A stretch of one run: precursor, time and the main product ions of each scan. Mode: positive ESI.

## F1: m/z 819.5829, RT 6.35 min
<pre>
184.073 <15>
597.483 <10>
718.595 <6>
721.477 <8>
755.598 <6>
758.566 <19>
759.569 <25>
760.573 <15>
780.548 <100>
782.564 <22>
783.571 <31>
784.578 <18>
800.574 <36>
819.591 <7>
</pre>

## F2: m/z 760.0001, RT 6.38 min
<pre>
86.097 <3>
124.999 <8>
184.072 <100>
184.959 <3>
185.075 <34>
186.077 <4>
757.138 <6>
</pre>

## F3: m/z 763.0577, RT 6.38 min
<pre>
124.999 <5>
184.073 <100>
185.075 <25>
186.077 <6>
759.567 <60>
760.572 <15>
</pre>

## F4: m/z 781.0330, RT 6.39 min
<pre>
146.981 <4>
184.072 <83>
185.075 <17>
186.077 <11>
575.493 <4>
597.479 <12>
598.487 <8>
721.474 <10>
722.478 <10>
758.561 <8>
759.568 <100>
760.572 <35>
762.577 <92>
763.579 <28>
</pre>

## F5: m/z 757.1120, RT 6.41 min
<pre>
124.999 <7>
184.072 <100>
185.076 <6>
733.561 <4>
755.583 <2>
</pre>

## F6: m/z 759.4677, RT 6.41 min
<pre>
86.097 <4>
125.000 <9>
184.072 <100>
184.849 <3>
184.862 <5>
184.959 <8>
185.074 <34>
496.336 <3>
497.340 <4>
576.504 <3>
756.555 <5>
757.141 <23>
757.555 <3>
</pre>

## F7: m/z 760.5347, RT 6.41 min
<pre>
124.999 <3>
184.072 <100>
185.075 <36>
186.077 <15>
758.140 <7>
</pre>

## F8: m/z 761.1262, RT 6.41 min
<pre>
124.999 <2>
184.073 <100>
185.076 <27>
186.077 <12>
</pre>

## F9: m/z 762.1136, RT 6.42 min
<pre>
124.999 <3>
184.073 <83>
185.076 <27>
186.077 <19>
187.079 <2>
760.573 <100>
</pre>

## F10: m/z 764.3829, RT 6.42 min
<pre>
184.072 <27>
185.075 <10>
186.077 <8>
579.533 <16>
623.501 <28>
760.570 <41>
761.576 <100>
762.578 <48>
</pre>

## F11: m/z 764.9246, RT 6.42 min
<pre>
184.072 <23>
185.077 <3>
186.077 <2>
579.532 <57>
580.535 <4>
623.500 <100>
624.505 <10>
760.573 <34>
761.576 <97>
762.577 <45>
</pre>

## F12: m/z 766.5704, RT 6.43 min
<pre>
184.072 <34>
579.531 <22>
580.535 <3>
581.538 <3>
623.502 <32>
624.504 <6>
625.516 <44>
758.567 <76>
760.572 <8>
761.575 <20>
762.579 <9>
764.539 <49>
766.564 <100>
</pre>

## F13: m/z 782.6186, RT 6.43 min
<pre>
86.097 <3>
125.000 <6>
184.073 <100>
184.849 <3>
184.864 <3>
184.960 <6>
185.065 <4>
185.166 <3>
496.338 <5>
526.327 <2>
625.516 <2>
758.568 <3>
766.562 <4>
780.063 <16>
</pre>

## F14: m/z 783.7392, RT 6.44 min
<pre>
125.000 <3>
184.073 <100>
185.075 <22>
781.063 <7>
</pre>

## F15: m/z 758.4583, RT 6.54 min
<pre>
86.097 <4>
124.999 <10>
184.072 <100>
184.858 <11>
184.958 <10>
185.063 <10>
185.166 <8>
187.104 <4>
187.818 <3>
478.327 <3>
496.337 <11>
502.325 <4>
575.499 <4>
756.139 <31>
</pre>

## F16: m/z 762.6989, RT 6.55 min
<pre>
124.999 <3>
184.072 <100>
185.075 <20>
186.077 <20>
187.080 <5>
496.338 <2>
758.564 <48>
</pre>

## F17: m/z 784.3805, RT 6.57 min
<pre>
86.097 <2>
124.999 <5>
184.072 <100>
184.850 <3>
184.863 <3>
184.960 <6>
185.073 <8>
185.167 <2>
186.077 <2>
522.352 <3>
762.576 <2>
782.069 <17>
784.373 <2>
</pre>

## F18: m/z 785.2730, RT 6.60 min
<pre>
125.000 <5>
184.073 <100>
184.960 <3>
185.075 <21>
782.566 <4>
783.073 <9>
</pre>

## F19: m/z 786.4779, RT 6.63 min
<pre>
124.999 <2>
184.073 <100>
185.076 <37>
186.077 <14>
602.521 <7>
732.604 <6>
743.562 <7>
784.066 <9>
</pre>

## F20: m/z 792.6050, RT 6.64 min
<pre>
184.072 <100>
185.076 <8>
186.077 <3>
651.531 <9>
758.563 <9>
759.564 <9>
782.564 <5>
783.567 <5>
784.580 <41>
785.586 <7>
786.588 <86>
</pre>

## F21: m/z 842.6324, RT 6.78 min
<pre>
184.072 <27>
626.516 <4>
767.573 <100>
784.581 <79>
842.629 <21>
</pre>

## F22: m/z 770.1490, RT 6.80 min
<pre>
124.999 <2>
184.073 <100>
185.076 <11>
186.076 <3>
734.568 <76>
760.584 <2>
761.585 <3>
</pre>

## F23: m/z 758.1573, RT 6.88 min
<pre>
184.073 <100>
361.273 <14>
387.288 <6>
390.275 <9>
609.522 <10>
744.588 <42>
750.541 <65>
756.150 <2>
</pre>

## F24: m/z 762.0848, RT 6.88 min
<pre>
86.097 <2>
124.999 <5>
184.073 <100>
185.075 <27>
186.077 <4>
750.539 <2>
758.567 <23>
759.148 <2>
760.149 <2>
</pre>

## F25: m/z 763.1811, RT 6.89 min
<pre>
124.999 <3>
184.073 <100>
185.076 <28>
186.077 <14>
761.585 <19>
</pre>

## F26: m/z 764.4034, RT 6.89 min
<pre>
184.073 <81>
185.076 <32>
186.077 <26>
187.080 <4>
579.533 <10>
760.580 <2>
762.591 <100>
</pre>

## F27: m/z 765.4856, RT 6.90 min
<pre>
184.073 <42>
185.076 <19>
186.077 <21>
187.080 <6>
579.534 <16>
580.538 <6>
705.485 <2>
760.588 <4>
761.591 <3>
762.588 <38>
763.591 <100>
</pre>

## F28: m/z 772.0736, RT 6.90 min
<pre>
184.073 <100>
185.076 <5>
186.077 <3>
579.534 <4>
580.535 <4>
599.498 <3>
723.491 <4>
724.500 <3>
760.581 <29>
761.584 <24>
762.590 <12>
763.593 <28>
764.594 <84>
765.594 <42>
</pre>

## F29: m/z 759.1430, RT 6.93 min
<pre>
184.073 <100>
185.075 <10>
577.518 <48>
718.539 <38>
</pre>

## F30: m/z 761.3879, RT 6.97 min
<pre>
86.097 <2>
125.000 <6>
184.073 <100>
184.850 <2>
184.960 <6>
185.075 <33>
186.225 <2>
496.338 <2>
497.341 <3>
759.149 <16>
</pre>

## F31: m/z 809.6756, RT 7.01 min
<pre>
184.073 <100>
626.519 <2>
748.584 <30>
750.511 <3>
786.600 <3>
791.640 <2>
</pre>

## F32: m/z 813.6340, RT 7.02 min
<pre>
184.073 <100>
185.076 <30>
186.077 <18>
810.999 <5>
</pre>

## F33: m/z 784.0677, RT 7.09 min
<pre>
184.072 <89>
185.075 <2>
341.305 <7>
627.532 <76>
760.581 <3>
768.574 <100>
782.070 <2>
782.562 <3>
</pre>

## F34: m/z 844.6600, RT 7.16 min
<pre>
184.072 <17>
603.531 <35>
744.571 <33>
786.598 <100>
</pre>

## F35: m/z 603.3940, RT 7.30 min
<pre>
252.267 <10>
264.268 <100>
270.278 <2>
282.278 <13>
504.509 <2>
516.510 <6>
534.522 <63>
552.532 <7>
</pre>

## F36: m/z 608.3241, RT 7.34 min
<pre>
143.015 <26>
161.026 <3>
273.211 <3>
280.117 <6>
281.119 <6>
313.273 <6>
329.213 <23>
336.181 <4>
337.273 <5>
338.183 <5>
515.411 <40>
532.442 <9>
573.481 <12>
608.322 <100>
</pre>

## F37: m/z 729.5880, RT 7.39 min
<pre>
307.297 <5>
308.301 <4>
337.273 <100>
338.277 <100>
339.288 <6>
340.292 <6>
392.291 <50>
393.295 <46>
460.281 <5>
461.284 <6>
587.536 <4>
588.541 <54>
711.549 <6>
727.228 <4>
</pre>

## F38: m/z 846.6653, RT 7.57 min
<pre>
184.072 <16>
788.613 <100>
822.633 <35>
846.655 <32>
</pre>

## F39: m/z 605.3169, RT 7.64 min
<pre>
149.022 <100>
167.033 <11>
191.071 <3>
209.080 <4>
279.114 <2>
279.157 <4>
391.284 <8>
605.310 <14>
</pre>

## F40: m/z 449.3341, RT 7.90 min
<pre>
59.062 <100>
171.010 <4>
175.172 <2>
216.977 <3>
301.140 <4>
413.265 <100>
449.339 <21>
</pre>

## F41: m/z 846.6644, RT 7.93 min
<pre>
184.072 <34>
185.075 <3>
638.582 <11>
762.574 <24>
763.600 <7>
787.558 <6>
787.665 <4>
788.616 <96>
788.665 <54>
815.685 <100>
821.646 <97>
</pre>

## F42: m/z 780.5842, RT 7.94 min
<pre>
184.072 <5>
285.242 <9>
313.273 <94>
341.302 <8>
361.272 <21>
389.306 <4>
420.323 <13>
551.501 <100>
569.509 <4>
586.538 <21>
597.483 <3>
639.569 <9>
721.473 <4>
780.579 <80>
</pre>

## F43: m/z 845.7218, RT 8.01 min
<pre>
184.072 <58>
787.601 <5>
787.664 <45>
795.668 <3>
813.680 <100>
845.714 <7>
</pre>

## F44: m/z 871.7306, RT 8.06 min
<pre>
184.072 <19>
515.410 <4>
811.654 <2>
812.558 <2>
813.680 <100>
871.731 <13>
</pre>

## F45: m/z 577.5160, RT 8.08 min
<pre>
149.021 <100>
167.033 <11>
191.067 <9>
209.077 <8>
227.086 <3>
237.068 <13>
237.234 <8>
279.152 <7>
339.287 <20>
391.282 <60>
436.338 <39>
436.359 <2>
577.517 <99>
</pre>

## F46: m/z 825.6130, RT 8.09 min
<pre>
184.072 <39>
185.074 <4>
265.252 <2>
339.289 <78>
603.533 <100>
621.545 <7>
638.568 <41>
766.545 <3>
813.679 <3>
814.683 <4>
</pre>

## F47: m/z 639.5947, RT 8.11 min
<pre>
149.023 <41>
167.033 <6>
191.068 <2>
209.079 <3>
279.158 <5>
337.273 <2>
338.277 <3>
339.288 <41>
340.292 <45>
341.304 <4>
342.307 <3>
391.283 <13>
604.535 <100>
622.546 <7>
</pre>

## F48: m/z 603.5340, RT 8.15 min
<pre>
107.049 <2>
149.059 <45>
163.112 <12>
167.070 <19>
205.123 <5>
219.171 <4>
418.017 <2>
419.349 <72>
475.412 <100>
478.385 <3>
531.475 <13>
548.500 <48>
603.527 <19>
</pre>

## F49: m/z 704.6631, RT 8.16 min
<pre>
59.061 <17>
184.073 <11>
262.254 <53>
280.261 <15>
419.351 <76>
475.414 <98>
548.502 <65>
584.571 <12>
602.584 <100>
603.531 <35>
620.592 <14>
678.544 <13>
678.643 <40>
704.665 <22>
</pre>

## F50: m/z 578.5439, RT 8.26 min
<pre>
391.285 <7>
413.263 <23>
436.344 <9>
475.409 <9>
553.455 <100>
560.588 <2>
576.529 <84>
578.552 <3>
</pre>

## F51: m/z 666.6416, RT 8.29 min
<pre>
59.063 <31>
264.272 <5>
282.275 <6>
300.291 <3>
337.273 <8>
340.289 <3>
369.336 <12>
407.312 <4>
561.482 <4>
630.626 <3>
631.561 <20>
648.623 <19>
649.584 <5>
666.641 <100>
</pre>

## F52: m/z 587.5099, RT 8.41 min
<pre>
59.063 <13>
147.043 <24>
149.024 <21>
165.054 <38>
167.035 <9>
203.104 <12>
209.079 <8>
221.117 <28>
259.167 <39>
279.158 <7>
391.285 <27>
436.342 <38>
473.398 <13>
529.457 <100>
</pre>

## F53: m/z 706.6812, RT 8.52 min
<pre>
59.063 <27>
383.315 <8>
407.314 <12>
408.319 <7>
575.502 <10>
576.506 <9>
630.617 <21>
644.589 <6>
664.450 <8>
680.579 <18>
680.664 <57>
681.585 <26>
681.668 <58>
706.678 <100>
</pre>

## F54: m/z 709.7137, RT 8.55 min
<pre>
264.268 <3>
339.288 <5>
369.334 <3>
383.325 <4>
413.262 <14>
550.627 <42>
605.607 <3>
630.611 <12>
633.586 <6>
645.538 <20>
645.590 <34>
668.631 <5>
670.608 <100>
709.708 <5>
</pre>

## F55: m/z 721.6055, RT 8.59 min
<pre>
59.063 <15>
277.215 <2>
295.227 <7>
369.351 <100>
580.539 <5>
663.566 <10>
698.607 <56>
721.603 <40>
</pre>

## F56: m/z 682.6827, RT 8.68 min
<pre>
262.252 <6>
264.269 <8>
600.603 <3>
606.611 <3>
612.607 <3>
618.614 <27>
619.620 <4>
624.628 <3>
630.614 <24>
636.626 <4>
637.629 <3>
648.625 <6>
658.609 <100>
682.679 <3>
</pre>

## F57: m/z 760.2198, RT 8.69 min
<pre>
184.072 <36>
264.267 <5>
579.532 <25>
618.613 <31>
619.622 <7>
624.623 <4>
630.614 <22>
631.622 <5>
636.628 <6>
648.625 <8>
658.609 <100>
694.542 <6>
694.677 <76>
760.217 <13>
</pre>

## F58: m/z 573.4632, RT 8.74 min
<pre>
59.062 <73>
573.466 <100>
</pre>

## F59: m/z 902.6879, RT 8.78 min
<pre>
184.072 <10>
369.349 <1>
575.504 <1>
605.476 <1>
618.617 <2>
629.473 <2>
723.524 <1>
723.619 <3>
723.731 <10>
737.614 <34>
737.743 <4>
815.700 <6>
843.608 <4>
902.693 <100>
</pre>

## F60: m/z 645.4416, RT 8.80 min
<pre>
149.023 <64>
167.034 <11>
191.070 <6>
209.078 <5>
279.159 <8>
391.282 <42>
401.218 <3>
419.317 <2>
436.341 <44>
439.286 <3>
645.442 <100>
</pre>

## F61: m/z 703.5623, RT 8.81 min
<pre>
149.023 <8>
167.035 <3>
184.072 <9>
209.082 <2>
279.156 <2>
335.219 <5>
391.282 <13>
436.343 <15>
645.441 <65>
645.547 <3>
645.580 <4>
645.643 <4>
703.562 <100>
</pre>

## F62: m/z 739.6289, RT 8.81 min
<pre>
59.063 <11>
184.073 <6>
335.220 <7>
391.283 <8>
436.342 <7>
645.442 <37>
645.649 <3>
703.561 <100>
739.631 <46>
</pre>

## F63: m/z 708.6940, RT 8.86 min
<pre>
59.062 <24>
383.315 <8>
409.330 <21>
411.346 <5>
437.360 <4>
549.484 <7>
575.504 <4>
577.520 <18>
579.531 <33>
661.533 <6>
682.596 <46>
694.537 <8>
694.679 <34>
708.696 <100>
</pre>

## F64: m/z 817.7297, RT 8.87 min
<pre>
184.072 <95>
185.075 <18>
186.077 <7>
409.330 <8>
411.345 <3>
437.363 <4>
575.500 <4>
577.519 <8>
579.533 <14>
632.635 <3>
682.595 <23>
694.681 <17>
708.612 <15>
708.694 <100>
</pre>

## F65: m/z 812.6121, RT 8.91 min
<pre>
184.072 <18>
632.631 <7>
672.624 <88>
687.552 <100>
687.641 <2>
812.613 <76>
</pre>

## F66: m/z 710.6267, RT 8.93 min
<pre>
59.063 <76>
149.022 <51>
167.032 <17>
191.071 <17>
279.159 <19>
329.215 <14>
391.283 <45>
413.262 <100>
515.410 <20>
577.512 <19>
620.630 <36>
633.630 <24>
638.641 <77>
710.619 <89>
</pre>

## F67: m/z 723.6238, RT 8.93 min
<pre>
59.063 <30>
149.023 <22>
264.266 <14>
391.283 <33>
413.263 <63>
436.348 <10>
515.411 <14>
577.505 <18>
620.628 <36>
638.641 <57>
710.560 <16>
710.618 <85>
710.699 <100>
723.614 <25>
</pre>

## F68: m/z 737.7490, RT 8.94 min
<pre>
88.113 <54>
264.268 <5>
391.283 <6>
413.265 <13>
620.628 <6>
632.632 <15>
633.632 <4>
638.643 <8>
650.639 <8>
710.556 <5>
710.624 <17>
710.702 <24>
723.624 <6>
737.748 <100>
</pre>

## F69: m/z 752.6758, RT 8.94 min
<pre>
102.128 <5>
264.267 <7>
413.265 <8>
620.628 <6>
632.632 <21>
633.639 <5>
638.641 <6>
650.640 <9>
710.622 <14>
710.696 <15>
723.624 <5>
723.727 <5>
737.637 <12>
737.746 <100>
</pre>

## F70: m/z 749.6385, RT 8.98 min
<pre>
59.063 <10>
264.267 <33>
282.277 <6>
529.460 <6>
580.538 <12>
632.629 <100>
650.640 <35>
688.567 <38>
688.608 <11>
695.674 <5>
695.745 <4>
713.562 <67>
713.696 <4>
749.631 <27>
</pre>

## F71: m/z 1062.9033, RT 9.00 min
<pre>
184.072 <11>
413.266 <3>
672.623 <22>
828.679 <19>
854.695 <100>
1062.901 <11>
</pre>

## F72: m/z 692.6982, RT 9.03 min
<pre>
59.062 <25>
147.116 <3>
279.092 <3>
301.215 <8>
339.290 <4>
369.350 <83>
393.339 <4>
634.583 <16>
647.456 <4>
657.573 <6>
669.435 <9>
669.560 <100>
669.660 <8>
692.703 <80>
</pre>

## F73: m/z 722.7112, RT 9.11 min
<pre>
59.062 <5>
634.648 <5>
652.658 <6>
686.555 <15>
686.640 <100>
722.711 <24>
</pre>

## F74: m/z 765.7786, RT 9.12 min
<pre>
184.072 <14>
686.637 <3>
758.568 <100>
765.777 <5>
</pre>

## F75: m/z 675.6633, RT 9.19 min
<pre>
360.352 <27>
640.625 <100>
675.663 <14>
</pre>

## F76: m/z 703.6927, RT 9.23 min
<pre>
680.619 <100>
687.564 <15>
687.644 <2>
703.694 <62>
</pre>

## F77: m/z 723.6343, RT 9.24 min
<pre>
59.062 <6>
411.344 <28>
437.360 <53>
439.377 <6>
465.392 <3>
521.455 <3>
549.487 <7>
577.517 <50>
680.617 <33>
703.694 <27>
710.628 <100>
715.584 <78>
715.672 <5>
723.635 <19>
</pre>

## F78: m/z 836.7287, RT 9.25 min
<pre>
184.073 <24>
437.361 <5>
523.470 <6>
537.449 <6>
549.486 <9>
563.465 <12>
577.515 <8>
591.496 <7>
680.619 <4>
703.697 <4>
710.625 <16>
715.581 <9>
760.583 <100>
836.730 <35>
</pre>

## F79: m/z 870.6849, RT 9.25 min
<pre>
184.072 <16>
523.469 <15>
537.451 <13>
549.484 <17>
563.466 <29>
565.479 <8>
577.518 <11>
591.497 <16>
710.627 <10>
715.583 <10>
760.582 <100>
836.627 <11>
836.731 <68>
870.692 <32>
</pre>

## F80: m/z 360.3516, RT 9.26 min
<pre>
55.058 <1>
57.073 <20>
61.060 <5>
67.058 <2>
69.077 <1>
71.087 <8>
81.070 <2>
83.092 <1>
85.103 <1>
95.083 <2>
123.116 <3>
163.074 <13>
163.089 <3>
360.350 <100>
</pre>

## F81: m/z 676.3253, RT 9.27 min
<pre>
360.350 <33>
361.355 <27>
369.350 <2>
639.579 <3>
640.625 <39>
641.627 <100>
642.636 <7>
642.686 <3>
642.911 <3>
643.282 <8>
659.641 <6>
</pre>

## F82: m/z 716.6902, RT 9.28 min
<pre>
59.062 <46>
161.132 <2>
303.231 <3>
360.351 <7>
361.354 <7>
367.333 <4>
369.351 <63>
640.625 <7>
641.629 <100>
671.571 <11>
696.591 <30>
706.614 <5>
706.702 <4>
716.685 <55>
</pre>

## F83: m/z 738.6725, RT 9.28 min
<pre>
369.349 <6>
437.358 <12>
439.375 <28>
463.375 <41>
465.390 <12>
491.408 <8>
521.449 <6>
547.470 <7>
549.482 <10>
575.501 <39>
641.628 <18>
696.589 <7>
716.690 <16>
736.642 <100>
</pre>

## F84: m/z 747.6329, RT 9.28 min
<pre>
437.358 <8>
439.376 <30>
463.377 <29>
465.386 <14>
521.454 <7>
549.486 <9>
575.500 <31>
577.501 <8>
641.625 <20>
696.592 <10>
716.690 <17>
736.642 <100>
738.648 <48>
747.625 <12>
</pre>

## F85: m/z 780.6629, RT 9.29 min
<pre>
437.361 <9>
439.375 <18>
463.374 <24>
465.388 <14>
491.405 <9>
549.483 <20>
551.502 <10>
575.501 <25>
577.516 <30>
716.696 <14>
736.638 <100>
738.648 <41>
747.638 <14>
780.666 <28>
</pre>

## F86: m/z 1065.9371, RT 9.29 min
<pre>
149.022 <10>
391.283 <100>
549.483 <10>
573.484 <16>
575.500 <16>
577.513 <23>
589.479 <17>
599.501 <20>
640.625 <44>
675.663 <24>
855.740 <76>
862.747 <52>
890.776 <64>
1065.938 <21>
</pre>

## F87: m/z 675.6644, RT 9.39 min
<pre>
360.351 <49>
638.576 <3>
640.624 <100>
641.910 <3>
642.278 <7>
658.636 <5>
675.662 <20>
</pre>

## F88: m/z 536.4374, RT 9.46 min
<pre>
119.083 <8>
135.113 <6>
145.103 <6>
149.024 <14>
301.133 <8>
391.281 <19>
413.267 <100>
436.338 <16>
444.375 <10>
478.386 <86>
492.388 <15>
492.413 <9>
492.456 <5>
536.432 <36>
</pre>

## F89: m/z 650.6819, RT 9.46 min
<pre>
145.100 <13>
149.024 <14>
301.139 <8>
375.309 <8>
391.282 <16>
413.263 <100>
436.345 <16>
444.375 <11>
467.366 <9>
478.386 <74>
492.405 <19>
536.436 <47>
632.666 <21>
650.677 <52>
</pre>

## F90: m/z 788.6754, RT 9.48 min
<pre>
184.073 <26>
439.375 <4>
467.405 <5>
491.407 <5>
493.423 <7>
495.437 <4>
515.409 <3>
573.485 <3>
575.498 <4>
712.641 <14>
750.664 <22>
760.581 <70>
771.644 <3>
788.667 <100>
</pre>

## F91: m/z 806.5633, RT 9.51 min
<pre>
184.072 <16>
463.376 <4>
465.392 <6>
467.406 <4>
489.391 <11>
495.438 <9>
517.423 <4>
549.487 <6>
575.502 <22>
577.518 <18>
603.529 <3>
762.588 <22>
762.655 <100>
806.565 <67>
</pre>

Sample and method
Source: Homo sapiens
Material: plasma
Project: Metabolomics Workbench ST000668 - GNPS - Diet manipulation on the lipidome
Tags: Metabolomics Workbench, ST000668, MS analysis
